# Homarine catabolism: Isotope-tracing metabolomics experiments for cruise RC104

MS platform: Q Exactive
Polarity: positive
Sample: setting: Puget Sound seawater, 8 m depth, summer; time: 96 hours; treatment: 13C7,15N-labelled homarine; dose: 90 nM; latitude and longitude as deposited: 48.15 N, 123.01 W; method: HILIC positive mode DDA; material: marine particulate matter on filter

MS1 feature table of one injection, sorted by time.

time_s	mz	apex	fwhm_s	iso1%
1476	400.869	7.2e4	25	-
1476	102.092	6.0e4	41	-
1476	864.815	4.7e4	9	-
1476	128.976	4.6e4	8	-
1476	254.932	4.3e4	18	-
1477	699.795	5.0e4	11	-
1477	608.793	4.6e4	13	-
1478	65.013	5.5e4	7	-
1478	180.964	4.9e4	18	-
1478	433.882	4.4e4	7	-
1478	645.810	4.0e4	8	-
1478	823.293	3.8e4	5	-
1479	219.047	4.8e4	10	-
1480	142.004	5.0e4	9	-
1480	605.792	4.9e4	5	-
1480	374.883	4.0e4	5	-
1481	93.022	5.6e4	16	-
1481	214.940	5.0e4	10	-
1481	455.845	4.3e4	6	-
1482	739.312	5.6e4	10	-
1482	588.870	5.6e4	7	-
1482	168.960	7.6e4	9	-
1483	454.842	6.6e4	6	-
1483	697.321	5.5e4	16	-
1484	290.910	5.1e4	7	-
1485	538.876	6.6e4	13	-
1486	124.087	7.0e4	13	-
1486	554.815	6.8e4	11	-
1486	604.848	4.4e4	3	-
1486	444.854	4.3e4	13	-
1486	442.862	4.1e4	11	-
1487	656.833	7.4e4	14	-
1487	235.852	6.5e4	14	-
1487	740.784	5.7e4	8	-
1487	372.893	5.3e4	14	-
1487	62.853	5.1e4	5	-
1488	777.795	7.8e4	6	-
1488	866.756	5.6e4	22	-
1488	129.057	5.3e4	9	-
1488	233.989	5.3e4	6	-
1488	62.992	5.1e4	20	-
1488	128.849	5.0e4	7	-
1488	245.095	4.4e4	5	-
1488	169.515	3.8e4	3	-
1488	73.532	7.1e4	14	-
1489	728.823	7.5e4	8	-
1489	620.823	4.9e4	8	-
1490	447.348	6.8e4	4	-
1491	556.851	7.3e4	10	-
1491	736.838	6.5e4	14	-
1491	488.842	4.5e4	5	-
1492	374.883	6.6e4	6	-
1492	102.975	5.8e4	19	-
1493	77.039	7.4e4	32	-
1493	97.076	5.9e4	12	-
1493	824.764	5.9e4	12	-
